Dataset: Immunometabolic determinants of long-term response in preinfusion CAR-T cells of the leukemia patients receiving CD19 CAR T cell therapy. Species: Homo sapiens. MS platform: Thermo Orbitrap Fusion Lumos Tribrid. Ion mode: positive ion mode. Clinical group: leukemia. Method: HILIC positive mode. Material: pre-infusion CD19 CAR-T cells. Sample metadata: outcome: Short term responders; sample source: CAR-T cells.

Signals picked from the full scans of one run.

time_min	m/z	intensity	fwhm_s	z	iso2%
6.93	133.9824	4.7e5	4	-	-
6.94	789.9905	6.5e5	3	-	-
6.95	80.9478	8.5e5	5	-	-
6.95	201.0698	6.6e5	4	-	-
6.96	328.9539	9.8e5	6	-	-
6.96	87.7496	9.3e5	9	-	-
6.96	682.0212	9.0e5	6	-	-
6.96	128.7536	8.8e5	8	-	-
6.96	299.0085	5.7e5	4	-	-
6.97	84.5586	8.1e5	8	-	-
6.98	264.3119	4.6e5	5	-	-
6.99	128.7510	9.5e5	6	-	-
6.99	410.9570	8.6e5	9	-	-
6.99	284.9932	7.8e5	9	-	-
7.00	172.9797	9.6e5	7	-	-
7.00	87.7512	8.8e5	8	-	-
7.01	654.9694	9.7e5	9	-	-
7.01	269.9937	8.6e5	5	-	-
7.01	108.2524	8.2e5	8	-	-
7.01	93.6686	8.1e5	8	-	-
7.02	297.9888	9.9e5	8	-	-
7.03	708.4911	6.3e5	3	-	-
7.04	80.9478	4.8e5	4	-	-
7.05	625.9854	9.3e5	5	-	-
7.05	584.9848	8.1e5	5	-	-
7.06	707.9883	9.4e5	5	-	-
7.06	789.9919	8.6e5	3	-	-
7.06	636.9768	6.1e5	3	-	-
7.06	667.4881	4.9e5	3	-	-
7.06	133.9824	3.7e5	5	-	-
7.07	284.9724	9.8e5	9	-	-
7.07	768.9582	6.2e5	2	-	-
7.07	638.9990	5.5e5	4	-	-
7.07	526.9878	5.1e5	3	-	-
7.07	538.9690	5.1e5	4	-	-
7.07	366.9753	5.0e5	6	-	-
7.07	727.9570	4.4e5	2	-	-
7.07	338.0199	3.2e5	5	-	-
7.08	217.1047	5.4e5	29	-	-
7.08	492.9609	2.6e5	3	-	-
7.08	574.9633	2.4e5	2	-	-
7.10	374.9628	5.0e5	6	-	-
7.10	174.0137	2.9e5	5	-	-
7.10	104.9977	2.7e5	5	-	-
7.10	775.0875	2.5e5	8	-	-
7.10	501.1988	2.3e5	3	-	-
7.11	430.1618	3.7e5	5	-	-
7.11	256.0169	2.7e5	5	-	-
7.11	322.9699	1.2e5	9	-	-
7.11	255.9859	1.2e5	3	-	-
7.11	369.1882	1.0e5	10	-	-
7.12	83.0603	5.4e5	7	-	-
7.12	386.1241	1.8e5	6	-	-
7.12	252.1035	1.6e5	6	-	-
7.12	420.0230	1.4e5	2	-	-
7.13	359.1245	4.1e5	5	-	-
7.13	280.9544	1.4e5	16	-	-
7.13	292.9600	8.2e5	10	-	-
7.13	693.0849	5.2e5	8	-	-
7.13	128.9535	4.3e5	11	-	-
7.13	202.9692	2.5e5	7	-	-
7.13	164.9300	2.0e5	14	-	-
7.13	488.9276	2.0e5	8	-	-
7.13	282.9780	1.4e5	7	-	-
7.13	628.8965	1.0e5	4	-	-
7.13	325.1620	9.5e4	7	-	-
7.14	162.9977	5.7e5	4	-	-
7.14	226.9881	4.3e5	9	-	-
7.14	118.0862	4.2e5	5	-	-
7.14	449.0853	4.2e5	4	-	-
7.14	464.8912	3.8e5	5	-	-
7.14	430.9890	2.7e5	2	-	-
7.14	249.0259	2.1e5	2	-	-
7.14	341.1572	1.6e5	11	-	-
7.14	374.3029	1.2e5	8	-	-
7.14	323.1467	1.0e5	7	-	-
7.15	74.0964	9.7e5	8	-	-
7.15	184.9799	8.2e5	4	-	-
7.15	266.9832	7.1e5	3	-	-
7.15	348.9860	5.5e5	3	-	-
7.15	98.0712	2.8e5	5	-	-
7.15	531.0875	2.0e5	4	-	-
7.15	333.9729	1.7e5	15	-	-
7.15	189.9700	1.6e5	6	-	-
7.16	194.1175	1.7e5	14	-	-
7.17	344.9847	2.7e5	13	-	-
7.17	546.8944	2.4e5	6	-	-
7.17	445.0605	1.0e5	7	-	-
7.17	423.0787	8.8e4	6	-	-
7.18	285.0657	6.9e5	15	-	-
7.18	178.2826	4.9e5	3	-	-
7.18	329.1571	2.8e5	12	-	-
7.18	426.9877	1.6e5	6	-	-
7.18	311.1466	1.4e5	17	-	-
7.18	147.9982	1.2e5	4	-	-
7.18	309.1311	1.1e5	10	-	-
7.18	789.1587	9.5e4	6	-	-
7.18	385.1831	8.6e4	11	-	-
7.19	285.0746	1.6e5	8	-	-
7.19	295.1155	9.6e4	10	-	-
7.21	383.0374	5.3e5	4	-	-
7.21	457.1300	4.7e5	3	-	-
7.21	465.0405	2.8e5	4	-	-
7.21	561.1146	2.2e5	3	-	-
7.21	707.1561	2.2e5	7	-	-
7.21	423.0319	1.9e5	17	-	-
7.21	547.0433	1.5e5	3	-	-
7.21	191.0291	1.4e5	7	-	-
7.21	643.1181	1.1e5	2	-	-
7.21	213.0110	1.0e5	3	-	-
7.21	196.0459	1.0e5	2	-	-
7.22	479.1117	6.2e5	3	-	-
7.22	625.1533	5.5e5	7	1	-
7.22	81.0447	2.6e5	12	-	-
7.22	362.9573	1.4e5	12	-	-
7.22	343.0255	1.3e5	15	-	-
7.22	505.0345	1.2e5	7	-	-
7.22	295.1521	1.0e5	13	-	-
7.22	387.1993	9.4e4	5	-	-
7.23	450.0506	1.5e5	16	-	-
7.25	130.1590	8.0e5	11	-	-
7.25	115.0865	6.9e5	16	-	-
7.26	520.8321	1.0e5	11	-	-
7.26	384.9427	9.2e4	21	-	-
7.27	122.0964	6.9e5	19	-	-
7.27	262.9815	2.6e5	22	-	-
7.27	438.8836	1.4e5	13	-	-
7.27	484.9018	9.7e4	5	-	-
7.28	80.1309	4.9e5	3	-	-
7.28	387.0549	2.0e5	13	-	-
7.28	324.9215	1.3e5	10	-	-
7.28	544.8681	8.6e4	12	-	-
7.32	368.0475	4.0e5	14	-	-
7.32	323.0625	1.3e5	16	-	-
7.32	440.8830	9.1e4	5	-	-
7.33	126.1364	9.2e5	24	1	-
7.33	80.1309	4.7e5	3	-	-
7.33	117.0658	4.4e5	4	-	-
7.33	97.0760	3.6e5	16	-	-
7.33	127.0866	2.9e5	17	-	-
7.33	601.1092	1.4e5	6	-	-
7.33	139.1229	9.7e4	95	-	-
7.34	83.0603	5.6e5	14	-	-
7.34	299.0440	1.8e5	14	-	-
7.34	302.1145	1.1e5	5	-	-
7.34	157.1335	1.0e5	7	-	-
7.35	737.2847	4.5e5	3	1	-
7.35	781.2481	4.1e5	4	1	22
7.35	277.0619	3.6e5	4	-	-
7.35	259.0725	1.1e5	5	-	-
7.35	213.0903	9.7e4	5	-	-
7.36	759.2664	4.7e5	3	1	14
7.36	178.2836	3.8e5	2	-	-
7.36	237.0907	2.1e5	5	-	-
7.36	245.1142	1.6e5	5	-	-
7.36	628.1283	1.0e5	6	-	-
7.37	115.0865	7.6e5	41	-	-
7.37	97.0760	4.6e5	8	-	-
7.37	129.1022	3.5e5	23	-	-
7.37	113.0709	2.4e5	43	-	-
7.39	80.1309	4.4e5	12	-	-
7.39	124.0523	4.0e5	20	-	-
7.39	341.0286	3.4e5	16	-	-
7.39	403.0288	1.3e5	11	-	-
7.39	267.0962	1.3e5	6	-	-
7.39	124.0865	9.3e4	5	-	-
7.40	180.9785	1.2e5	28	-	-
7.41	122.0964	6.6e5	6	-	-
7.41	87.0916	4.3e5	24	-	-
7.41	111.0916	1.1e5	94	-	-
7.43	462.9197	1.5e5	24	-	-
7.45	130.1590	9.3e5	12	-	-
7.45	235.9941	8.8e4	5	-	-
7.45	462.8654	8.8e4	13	-	-
7.46	110.0270	3.9e5	5	-	-
7.46	153.9909	2.5e5	5	-	-
7.46	169.9858	1.4e5	4	-	-
7.46	126.0219	1.4e5	6	-	-
7.48	302.9397	5.3e5	25	1	12
7.48	326.9760	2.7e5	21	1	-
7.48	380.9168	2.3e5	20	-	-
7.48	338.8699	1.9e5	12	1	-
7.48	356.8805	1.9e5	11	-	-
7.48	404.9533	1.6e5	25	1	-
7.48	440.8835	1.2e5	9	-	-
7.48	362.9063	1.1e5	17	-	-
7.48	130.1590	9.1e5	2	-	-
7.48	242.9728	1.2e5	14	-	-
7.49	198.9954	1.0e5	3	-	-
7.50	83.0603	5.6e5	7	-	-
7.52	97.0760	4.0e5	5	-	-
7.52	131.0815	2.4e5	12	-	-
7.52	503.9082	1.0e5	4	1	-
7.53	267.0092	1.8e5	27	-	-
7.56	92.0368	1.6e5	80	-	-
7.56	98.0712	1.5e5	4	-	-
7.57	124.0523	4.2e5	7	-	-
7.58	83.0603	5.6e5	8	-	-
7.59	107.9668	2.9e5	29	-	-
7.60	80.1309	3.5e5	21	-	-
